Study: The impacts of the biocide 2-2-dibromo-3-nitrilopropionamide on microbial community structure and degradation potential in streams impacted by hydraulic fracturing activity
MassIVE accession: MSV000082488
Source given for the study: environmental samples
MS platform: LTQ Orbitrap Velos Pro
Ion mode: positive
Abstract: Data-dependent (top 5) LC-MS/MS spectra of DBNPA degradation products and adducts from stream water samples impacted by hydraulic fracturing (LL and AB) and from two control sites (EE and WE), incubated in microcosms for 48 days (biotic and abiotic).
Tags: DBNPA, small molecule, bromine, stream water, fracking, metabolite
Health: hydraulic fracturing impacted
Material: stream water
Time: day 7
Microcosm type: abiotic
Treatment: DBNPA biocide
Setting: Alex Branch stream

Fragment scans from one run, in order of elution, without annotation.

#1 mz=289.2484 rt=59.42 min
120.024|62; 123.063|31; 176.169|26; 205.107|37; 209.036|28; 214.952|56; 215.956|54; 224.966|100; 226.962|51; 238.913|57; 245.135|34; 266.063|30; 271.168|35; 272.206|29

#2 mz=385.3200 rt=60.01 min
175.002|12; 202.107|7; 234.178|27; 314.712|12; 324.326|7; 334.728|100; 335.229|35; 335.731|10; 341.066|16; 353.207|23; 357.059|13; 358.057|8; 367.093|30; 367.236|17; 368.076|96; 368.253|10; 372.074|60; 375.759|7

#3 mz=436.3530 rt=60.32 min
209.165|24; 210.149|18; 210.168|6; 211.152|4; 226.191|53; 227.195|15; 228.160|5; 326.281|4; 335.245|5; 336.228|100; 337.232|51; 417.322|34; 418.326|23

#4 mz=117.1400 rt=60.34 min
50.064|7; 64.031|7; 75.055|6; 100.112|100

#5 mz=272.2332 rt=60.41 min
128.144|14; 199.217|3; 201.974|4; 227.147|4; 254.186|3; 254.211|3; 255.170|100

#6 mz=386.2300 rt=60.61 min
255.170|6; 335.229|8; 342.275|14; 350.066|10; 368.077|100; 368.217|8; 368.255|4; 369.088|6

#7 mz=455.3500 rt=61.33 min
209.165|22; 210.149|4; 210.168|22; 211.152|5; 226.191|6; 227.195|6; 336.228|7; 337.232|18; 418.326|6; 436.336|100; 437.339|39; 455.350|50

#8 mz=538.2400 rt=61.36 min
177.068|5; 241.084|5; 243.036|5; 251.104|15; 253.102|15; 271.067|9; 289.078|5; 325.141|18; 327.138|19; 335.083|7; 345.104|10; 363.115|13; 401.131|5; 419.141|21; 437.152|15; 493.178|100; 520.034|7; 520.375|5

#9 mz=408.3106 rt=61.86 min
106.145|9; 156.998|8; 161.975|8; 164.918|8; 182.787|9; 208.132|8; 231.876|9; 251.047|23; 257.811|8; 309.114|10; 315.316|11; 331.243|10; 363.165|10; 363.253|100; 370.849|7; 375.408|8; 390.284|12

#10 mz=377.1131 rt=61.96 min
321.051|11; 331.071|18; 349.082|100; 377.113|43

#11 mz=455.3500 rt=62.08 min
209.165|22; 210.149|4; 210.168|20; 211.152|3; 226.191|6; 227.195|6; 336.228|7; 337.232|18; 418.326|6; 436.336|100; 437.339|29; 455.350|53

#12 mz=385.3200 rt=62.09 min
175.003|6; 193.050|19; 193.139|5; 234.178|18; 313.071|4; 314.712|5; 324.327|5; 334.728|65; 335.229|24; 335.730|6; 341.066|100; 342.069|14; 353.207|10; 359.076|8; 367.092|15; 368.077|42; 368.255|5; 376.271|5

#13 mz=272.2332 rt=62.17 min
126.128|3; 128.143|16; 199.217|5; 240.122|3; 244.201|3; 255.170|100

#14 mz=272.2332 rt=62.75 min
126.128|3; 128.143|13; 199.218|4; 227.146|4; 255.170|100

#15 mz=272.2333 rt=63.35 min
100.112|4; 126.127|3; 128.144|13; 199.217|7; 244.202|3; 255.170|100

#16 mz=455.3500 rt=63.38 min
209.165|25; 210.149|4; 210.168|23; 211.152|5; 226.191|6; 227.195|7; 336.228|7; 337.232|20; 338.234|5; 418.326|7; 436.336|100; 437.339|52; 455.350|41

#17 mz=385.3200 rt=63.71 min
175.003|10; 193.138|9; 227.127|13; 234.178|30; 314.712|15; 324.326|12; 334.728|100; 335.229|42; 341.065|29; 350.064|10; 353.207|21; 363.069|9; 367.092|32; 367.221|10; 368.077|77; 368.218|9; 368.255|9; 372.074|59

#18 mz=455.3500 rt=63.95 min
209.165|22; 210.149|4; 210.168|21; 211.152|4; 226.191|6; 227.195|6; 336.228|6; 337.232|20; 418.326|7; 436.336|100; 437.339|42; 455.350|54

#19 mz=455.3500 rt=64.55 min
209.165|24; 210.149|6; 210.168|23; 211.152|5; 226.191|7; 227.195|8; 336.228|7; 337.232|20; 338.234|5; 418.326|6; 435.332|3; 436.337|100; 437.339|62; 455.350|45

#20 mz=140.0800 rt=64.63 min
52.044|6; 60.036|7; 63.921|7; 67.006|5; 71.056|6; 93.974|6; 98.071|37; 98.961|23; 99.056|10; 99.990|8; 116.103|6; 117.886|6; 122.071|100; 126.968|11

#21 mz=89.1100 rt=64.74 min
54.210|7; 56.104|6; 56.494|6; 58.281|6; 59.637|6; 61.352|5; 68.582|7; 70.568|6; 71.068|12; 71.141|6; 72.044|12; 72.081|100; 78.417|6; 85.719|6

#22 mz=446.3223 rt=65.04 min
169.838|5; 183.839|6; 205.212|6; 216.806|6; 342.774|6; 349.395|5; 376.861|6; 378.332|6; 382.132|6; 383.207|11; 383.243|16; 401.077|100; 411.816|6; 428.040|8; 428.062|7; 429.071|23; 430.090|10; 442.408|7

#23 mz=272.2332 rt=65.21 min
100.112|4; 128.143|18; 165.102|4; 199.217|5; 201.972|3; 227.147|3; 240.124|3; 254.183|3; 255.170|100; 256.020|4

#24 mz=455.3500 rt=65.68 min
209.165|28; 210.149|4; 210.168|26; 211.152|5; 226.191|7; 227.195|7; 336.228|8; 337.232|20; 338.234|7; 418.326|6; 419.329|4; 435.333|5; 436.337|100; 437.339|98; 455.350|34

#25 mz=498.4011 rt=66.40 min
175.134|7; 233.175|11; 261.171|4; 279.181|4; 291.219|3; 354.240|4; 391.744|9; 425.313|21; 435.297|5; 453.122|10; 453.307|100; 453.345|21; 470.099|3; 470.373|3; 480.133|6; 480.355|6; 481.340|19

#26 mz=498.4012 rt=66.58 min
233.175|12; 255.170|9; 337.212|30; 354.238|15; 355.223|20; 382.233|17; 391.743|24; 392.246|9; 426.314|12; 453.306|12; 454.125|20; 454.310|100; 454.348|18; 476.849|9; 481.114|8; 481.302|57; 481.338|69; 482.344|17

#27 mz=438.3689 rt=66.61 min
202.049|4; 354.238|7; 360.876|5; 393.311|9; 394.140|17; 394.315|100; 395.066|3; 411.098|4; 412.075|12; 412.097|14; 421.270|7; 422.113|18; 422.171|9

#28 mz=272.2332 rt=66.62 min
105.145|3; 117.995|4; 121.084|4; 128.144|14; 153.907|3; 198.958|22; 199.071|3; 212.777|4; 244.202|6; 254.185|4; 255.170|100; 257.041|4

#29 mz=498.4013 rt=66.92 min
144.876|5; 233.175|8; 242.081|6; 258.136|5; 265.146|5; 269.072|10; 287.081|11; 414.209|6; 422.520|6; 425.314|14; 444.059|6; 453.124|100; 453.308|87; 453.345|31; 470.368|6; 471.146|5; 480.128|7; 481.340|11

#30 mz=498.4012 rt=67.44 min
128.132|4; 129.120|4; 237.980|3; 238.757|4; 251.105|4; 320.729|4; 361.218|3; 369.307|4; 391.745|6; 426.875|4; 435.242|4; 453.123|100; 453.308|36; 453.345|44; 460.439|3; 480.355|7; 481.341|22

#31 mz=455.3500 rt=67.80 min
209.165|23; 210.149|4; 210.168|22; 211.152|4; 226.191|6; 227.195|7; 336.228|8; 337.232|20; 338.234|4; 418.326|6; 436.336|100; 437.339|53; 455.350|48

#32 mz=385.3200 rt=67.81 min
175.003|10; 202.050|13; 234.178|28; 249.112|14; 298.176|9; 314.712|14; 324.327|16; 334.728|100; 335.229|36; 341.065|17; 350.068|10; 353.207|21; 357.058|11; 367.092|34; 367.221|7; 368.076|93; 368.218|14; 368.255|10

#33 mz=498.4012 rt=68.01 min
151.145|3; 167.005|4; 213.996|3; 255.172|4; 264.755|4; 287.083|8; 303.363|3; 331.384|3; 391.746|7; 453.123|100; 453.308|16; 453.346|43; 468.064|3; 470.368|4; 471.669|4; 480.129|8; 480.356|7; 481.341|22

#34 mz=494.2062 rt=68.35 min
393.086|11; 449.098|32; 449.149|100

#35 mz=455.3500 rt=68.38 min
209.165|24; 210.149|4; 210.168|23; 211.152|4; 226.191|7; 227.195|6; 336.228|7; 337.232|20; 338.234|4; 418.326|7; 435.333|3; 436.336|100; 437.339|48; 455.350|47

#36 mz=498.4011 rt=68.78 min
134.068|5; 255.169|6; 337.212|17; 354.239|11; 355.221|8; 372.247|6; 382.235|7; 391.743|19; 453.122|8; 454.124|100; 454.310|5; 454.346|9; 463.293|5; 481.113|7; 481.302|34; 481.338|44; 482.281|6; 482.343|9

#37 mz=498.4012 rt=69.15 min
153.861|6; 161.842|6; 173.061|8; 197.092|6; 218.235|7; 244.203|8; 294.334|7; 337.217|7; 338.818|7; 373.237|6; 391.743|13; 453.123|60; 453.309|19; 453.346|100; 480.130|14; 480.321|9; 480.355|10; 481.341|38

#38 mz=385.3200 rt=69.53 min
175.003|8; 193.139|8; 234.177|37; 249.112|13; 298.176|8; 314.712|14; 324.327|18; 334.727|100; 335.229|45; 335.730|13; 341.066|8; 353.207|29; 357.059|16; 367.092|36; 367.295|28; 368.077|86; 368.218|9; 368.254|16

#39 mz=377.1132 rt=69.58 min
321.051|11; 331.071|17; 349.082|100; 377.113|43

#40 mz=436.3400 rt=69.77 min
209.165|24; 210.149|18; 210.168|5; 211.152|4; 226.191|49; 227.195|12; 228.159|4; 325.296|4; 326.280|6; 335.244|5; 336.228|100; 337.232|44; 417.322|36; 418.326|21; 436.336|29

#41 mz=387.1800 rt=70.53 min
337.212|32; 355.223|31; 369.238|100

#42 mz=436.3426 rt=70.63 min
209.165|24; 210.149|18; 210.168|7; 211.152|6; 226.191|52; 227.195|18; 228.159|5; 309.254|3; 326.280|4; 335.244|5; 336.228|100; 337.232|60; 417.322|33; 418.326|28; 436.337|22

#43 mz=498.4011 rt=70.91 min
172.805|8; 203.251|8; 218.064|7; 322.316|8; 337.214|8; 354.242|9; 403.681|8; 415.949|7; 443.168|7; 446.453|8; 453.123|19; 453.306|24; 453.345|100; 477.262|7; 480.354|16; 481.341|33; 482.961|8; 486.489|8

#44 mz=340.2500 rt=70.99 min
210.149|24; 227.176|17; 228.160|5; 267.723|3; 276.728|100; 277.230|8; 331.254|65; 331.756|4

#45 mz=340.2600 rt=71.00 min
210.149|25; 227.176|16; 228.159|5; 267.723|3; 276.728|100; 277.229|10; 331.254|65; 331.756|5

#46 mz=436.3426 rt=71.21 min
209.165|23; 210.149|18; 210.168|7; 211.152|5; 226.192|52; 227.195|15; 228.159|4; 326.280|4; 335.244|6; 336.228|100; 337.232|53; 417.323|36; 418.326|25; 436.337|25

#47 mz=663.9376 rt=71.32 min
327.286|15; 328.287|7; 336.231|6; 337.233|9; 338.219|5; 338.236|11; 436.337|7; 437.322|21; 438.325|29; 452.361|13; 453.365|38; 454.368|39; 563.396|15; 564.405|61; 565.404|6; 601.270|4; 645.500|100; 646.502|15

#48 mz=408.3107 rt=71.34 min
100.101|16; 123.018|14; 125.077|14; 144.983|13; 169.908|21; 204.085|14; 212.162|16; 213.147|14; 219.198|15; 251.047|39; 351.040|18; 363.253|100; 368.296|16; 390.287|17; 393.122|18

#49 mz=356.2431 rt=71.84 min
282.194|5; 284.210|4; 290.706|6; 293.211|5; 311.185|100; 338.216|64; 347.249|12; 347.283|3; 347.740|35; 348.242|6

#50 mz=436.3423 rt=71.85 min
209.165|26; 210.149|19; 210.168|7; 211.152|5; 226.191|55; 227.195|15; 228.160|4; 326.280|4; 335.244|5; 336.228|100; 337.232|59; 417.323|34; 418.326|26; 436.336|23

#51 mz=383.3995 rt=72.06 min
142.864|5; 175.003|13; 210.149|16; 223.200|5; 242.175|82; 243.064|39; 256.202|18; 304.024|17; 338.214|10; 338.306|25; 352.199|5; 354.239|18; 355.070|7; 356.055|100; 365.320|15; 366.060|8; 369.096|5; 374.289|9

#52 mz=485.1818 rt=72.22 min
184.170|14; 210.149|9; 227.176|5; 244.202|11; 302.196|25; 336.228|12; 337.212|48; 354.239|43; 355.223|21; 358.270|9; 385.270|11; 423.334|8; 431.302|8; 440.125|5; 449.312|52; 450.296|8; 467.323|100; 468.307|53

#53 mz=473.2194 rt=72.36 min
373.285|75; 391.296|49; 455.209|100

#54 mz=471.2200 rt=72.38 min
337.212|5; 373.285|72; 391.296|50; 435.334|3; 452.332|4; 453.211|100; 453.345|11

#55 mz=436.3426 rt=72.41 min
209.165|25; 210.149|20; 210.168|8; 211.152|6; 226.192|54; 227.195|20; 228.159|4; 326.280|4; 335.244|6; 336.228|100; 337.232|66; 417.322|33; 418.326|31; 436.337|19

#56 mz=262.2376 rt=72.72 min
65.881|19; 82.978|17; 114.126|16; 123.031|18; 124.060|16; 127.939|17; 129.162|18; 131.871|19; 156.985|19; 171.111|17; 177.064|20; 199.975|19; 219.091|100; 233.941|57; 233.958|32; 243.757|18; 249.798|18; 255.974|19

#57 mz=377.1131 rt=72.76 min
321.051|12; 331.071|19; 349.082|100; 377.113|40

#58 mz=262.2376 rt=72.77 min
71.012|23; 76.105|23; 83.965|21; 87.946|22; 88.916|23; 107.952|23; 110.058|24; 139.829|25; 163.945|25; 164.825|26; 187.923|22; 212.890|22; 219.092|100; 220.096|51; 221.230|24; 222.112|59; 235.087|38; 245.093|25

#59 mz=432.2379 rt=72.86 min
249.112|5; 250.116|5; 267.123|79; 268.126|100; 320.919|7; 322.915|6; 336.229|3; 370.173|10; 387.179|5; 388.182|75; 388.203|17

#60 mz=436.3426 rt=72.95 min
182.154|3; 209.165|23; 210.149|19; 210.168|9; 211.152|6; 226.192|56; 227.195|18; 228.160|5; 326.281|4; 335.244|5; 336.228|100; 337.232|67; 417.323|30; 418.326|29; 436.337|17

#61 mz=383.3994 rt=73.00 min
175.002|4; 197.059|4; 210.149|13; 213.054|5; 242.175|56; 243.064|100; 247.052|4; 256.202|8; 338.305|3; 341.209|3; 351.069|7; 354.239|8; 356.055|22; 365.087|4; 365.319|14; 366.203|4; 374.290|10; 374.794|3

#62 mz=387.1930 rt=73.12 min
331.131|21; 332.134|100; 337.213|6; 338.215|12; 355.221|7; 356.226|22; 369.238|35; 370.242|81

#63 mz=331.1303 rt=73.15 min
175.016|100; 176.019|44; 181.026|6; 227.047|9; 228.050|8; 231.078|22; 232.081|21; 275.068|50; 276.071|63

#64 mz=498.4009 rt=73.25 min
128.960|6; 153.120|5; 153.869|6; 229.970|6; 250.045|7; 254.192|6; 262.796|7; 280.155|8; 313.893|7; 326.042|8; 376.362|7; 435.316|7; 442.525|7; 445.073|7; 453.306|13; 453.345|100; 481.338|21

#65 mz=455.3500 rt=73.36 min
209.165|26; 210.149|4; 210.168|27; 211.152|5; 226.191|8; 227.195|7; 336.228|8; 337.232|21; 338.234|6; 418.326|7; 435.333|3; 436.337|100; 437.339|75; 455.350|37

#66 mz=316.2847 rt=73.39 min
79.969|7; 82.921|7; 91.100|7; 92.888|6; 105.113|6; 134.124|7; 137.896|6; 155.111|7; 155.121|7; 176.091|14; 191.227|8; 211.870|7; 216.123|100; 224.023|8; 255.232|10; 275.845|7; 281.939|7; 286.319|8

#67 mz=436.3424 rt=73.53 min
209.165|24; 210.149|18; 210.168|9; 211.152|6; 226.191|54; 227.195|18; 228.160|4; 326.280|3; 335.244|5; 336.228|100; 337.232|65; 417.322|31; 418.326|29; 436.336|14

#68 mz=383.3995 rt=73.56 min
197.059|4; 210.149|6; 213.055|3; 242.175|27; 243.064|100; 256.201|5; 337.190|4; 338.305|4; 354.238|4; 356.055|11; 365.321|6

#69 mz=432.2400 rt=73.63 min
249.112|10; 267.123|57; 369.170|5; 387.176|54; 387.196|100

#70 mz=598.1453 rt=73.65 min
337.211|9; 354.238|8; 453.346|4; 470.368|5; 517.027|5; 518.369|3; 519.024|4; 553.430|13; 562.397|5; 563.379|7; 579.424|9; 580.406|100; 581.385|22; 581.424|9

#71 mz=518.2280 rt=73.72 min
149.037|11; 175.052|15; 177.068|32; 185.013|13; 215.128|11; 233.094|100; 241.040|18; 251.105|14; 269.072|17; 311.081|20; 315.075|8; 439.116|31; 455.262|8; 455.298|15; 473.095|9; 473.128|9; 473.219|26; 473.252|8

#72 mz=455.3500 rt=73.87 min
209.165|26; 210.149|5; 210.168|26; 211.152|5; 226.191|7; 227.195|8; 336.228|8; 337.232|23; 338.234|7; 418.326|7; 435.333|5; 436.336|100; 437.339|76; 455.350|39

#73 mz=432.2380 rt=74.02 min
119.048|3; 267.123|70; 268.126|100; 370.173|14; 387.179|10; 388.183|92; 388.204|14

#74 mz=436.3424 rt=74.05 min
209.165|14; 210.149|13; 210.168|19; 211.152|17; 211.172|5; 212.156|6; 226.191|33; 227.195|38; 228.198|9; 310.257|5; 327.284|5; 336.228|20; 337.232|100; 338.235|82; 354.237|4; 418.326|28; 419.329|50; 436.337|19
